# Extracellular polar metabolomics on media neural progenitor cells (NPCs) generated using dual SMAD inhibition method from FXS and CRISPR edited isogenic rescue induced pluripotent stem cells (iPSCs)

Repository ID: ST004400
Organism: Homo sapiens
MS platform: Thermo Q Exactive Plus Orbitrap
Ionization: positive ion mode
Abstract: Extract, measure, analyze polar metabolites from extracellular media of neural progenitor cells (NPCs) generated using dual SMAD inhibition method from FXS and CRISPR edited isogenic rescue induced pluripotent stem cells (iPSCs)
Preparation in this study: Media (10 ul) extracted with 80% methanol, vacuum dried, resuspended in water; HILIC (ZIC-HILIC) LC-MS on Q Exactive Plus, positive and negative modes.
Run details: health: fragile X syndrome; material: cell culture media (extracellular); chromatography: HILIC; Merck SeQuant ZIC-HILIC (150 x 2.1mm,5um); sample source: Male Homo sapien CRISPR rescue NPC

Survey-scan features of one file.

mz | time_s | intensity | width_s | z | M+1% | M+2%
564.359 | 133 | 6.0e5 | 12 | 1 | 27 | -
648.380 | 133 | 5.7e5 | 10 | 1 | 31 | -
760.460 | 133 | 5.1e5 | 12 | 2 | 85 | -
608.385 | 133 | 5.0e5 | 13 | 1 | 34 | -
650.395 | 134 | 9.6e5 | 13 | 2 | 66 | -
628.382 | 134 | 9.3e5 | 13 | 2 | 66 | -
672.408 | 134 | 9.0e5 | 13 | 2 | 76 | -
694.421 | 134 | 8.8e5 | 13 | 2 | 68 | -
606.369 | 134 | 7.6e5 | 13 | 2 | 55 | -
738.447 | 134 | 7.2e5 | 12 | 2 | 69 | -
520.332 | 134 | 6.7e5 | 14 | 1 | 29 | -
560.327 | 134 | 6.4e5 | 10 | 1 | 24 | -
604.353 | 134 | 6.2e5 | 12 | 1 | 32 | -
476.306 | 136 | 7.3e5 | 61 | 1 | 23 | -
584.356 | 136 | 6.9e5 | 12 | 2 | 56 | -
562.343 | 136 | 5.1e5 | 13 | 2 | 53 | -
283.175 | 144 | 8.4e5 | 89 | 1 | 16 | -
300.201 | 144 | 7.1e5 | 99 | 1 | 14 | 83
239.106 | 144 | 5.2e5 | 14 | - | - | -
239.148 | 146 | 2.0e6 | 18 | 1 | 13 | -
192.159 | 146 | 1.0e6 | 9 | - | - | -
359.120 | 147 | 9.5e5 | 13 | 1 | 16 | 13
247.166 | 149 | 5.2e5 | 26 | - | - | -
88.076 | 150 | 5.2e6 | 11 | - | - | -
105.102 | 150 | 3.7e6 | 36 | - | - | -
195.122 | 150 | 2.1e6 | 18 | 1 | 8 | -
90.092 | 150 | 9.1e5 | 29 | - | - | -
114.130 | 150 | 5.5e5 | 10 | - | - | -
159.113 | 152 | 3.7e6 | 13 | 1 | 8 | -
131.118 | 152 | 2.2e6 | 44 | - | - | -
96.081 | 152 | 2.1e6 | 7 | 1 | 9 | -
97.065 | 152 | 6.4e5 | 14 | - | - | -
114.091 | 153 | 4.4e8 | 14 | 1 | 0 | -
115.095 | 153 | 3.0e7 | 14 | 1 | 3 | -
227.175 | 153 | 5.4e6 | 11 | 1 | 12 | -
118.065 | 153 | 3.1e6 | 14 | 1 | 8 | -
217.999 | 153 | 1.6e6 | 11 | - | - | -
219.996 | 153 | 1.1e6 | 11 | - | - | -
372.222 | 153 | 1.1e6 | 28 | - | - | -
328.196 | 153 | 8.0e5 | 37 | 1 | 17 | -
430.264 | 153 | 5.8e5 | 17 | - | - | -
548.327 | 153 | 5.2e5 | 24 | - | - | -
136.062 | 154 | 7.5e6 | 11 | - | - | -
155.118 | 154 | 2.0e6 | 14 | 1 | 12 | -
460.274 | 154 | 1.0e6 | 20 | 1 | 25 | -
432.280 | 154 | 9.6e5 | 79 | 1 | 23 | -
129.102 | 154 | 5.5e5 | 80 | - | - | -
88.076 | 156 | 5.1e6 | 47 | - | - | -
114.097 | 156 | 1.2e6 | 14 | - | - | -
95.061 | 156 | 8.2e5 | 34 | - | - | -
114.104 | 156 | 6.3e5 | 6 | - | - | -
124.087 | 157 | 3.4e6 | 11 | 1 | 10 | -
344.227 | 157 | 1.1e6 | 91 | 1 | 22 | -
416.248 | 157 | 1.0e6 | 27 | 1 | 24 | -
388.253 | 157 | 1.0e6 | 101 | 1 | 21 | -
145.133 | 157 | 9.3e5 | 20 | - | - | -
504.300 | 157 | 8.0e5 | 26 | 1 | 21 | -
386.238 | 157 | 6.1e5 | 40 | - | - | -
342.211 | 157 | 6.0e5 | 57 | 1 | 15 | -
437.177 | 157 | 5.3e5 | 18 | - | - | -
298.186 | 157 | 5.3e5 | 67 | - | - | -
124.087 | 159 | 3.2e6 | 33 | - | - | -
125.071 | 159 | 2.5e6 | 30 | - | - | -
114.083 | 159 | 7.2e5 | 11 | - | - | -
114.085 | 159 | 7.2e5 | 16 | - | - | -
114.099 | 159 | 6.7e5 | 17 | - | - | -
242.284 | 160 | 1.1e7 | 23 | 1 | 17 | 2
206.025 | 160 | 9.7e5 | 109 | - | - | -
125.071 | 166 | 2.6e6 | 24 | - | - | -
95.061 | 166 | 9.1e5 | 27 | - | - | -
168.069 | 169 | 2.3e6 | 39 | - | - | -
100.076 | 169 | 1.1e6 | 13 | - | - | -
151.096 | 170 | 1.2e6 | 19 | - | - | -
453.209 | 180 | 6.0e5 | 97 | 1 | 22 | -
409.183 | 182 | 6.3e5 | 117 | 1 | 22 | -
497.235 | 182 | 5.2e5 | 90 | - | - | -
91.055 | 184 | 5.2e5 | 9 | - | - | -
79.022 | 189 | 1.2e6 | 14 | - | - | -
202.180 | 189 | 8.5e5 | 24 | 1 | 18 | -
355.063 | 190 | 1.5e6 | 18 | 1 | 19 | -
124.052 | 190 | 7.2e5 | 16 | - | - | -
80.050 | 190 | 6.1e5 | 16 | - | - | -
123.055 | 192 | 8.7e7 | 13 | 1 | 7 | -
124.087 | 192 | 2.5e6 | 7 | - | - | -
95.061 | 193 | 6.7e5 | 6 | - | - | -
97.040 | 196 | 5.0e5 | 11 | - | - | -
167.093 | 197 | 1.6e6 | 17 | 1 | 7 | -
365.156 | 197 | 7.2e5 | 93 | - | - | -
95.061 | 199 | 7.9e5 | 30 | - | - | -
122.081 | 200 | 9.1e6 | 127 | - | - | -
104.071 | 200 | 1.5e6 | 21 | - | - | -
144.982 | 201 | 2.4e6 | 29 | 1 | 5 | 45
148.043 | 201 | 4.7e5 | 16 | - | - | -
144.065 | 204 | 4.9e5 | 26 | - | - | -
91.055 | 206 | 8.5e5 | 26 | - | - | -
277.104 | 206 | 6.4e5 | 106 | 1 | 11 | -
148.097 | 206 | 5.3e5 | 172 | - | - | -
178.122 | 207 | 3.9e7 | 54 | 1 | 12 | -
136.062 | 207 | 7.5e6 | 60 | - | - | -
439.327 | 207 | 5.2e6 | 29 | 1 | 25 | 4
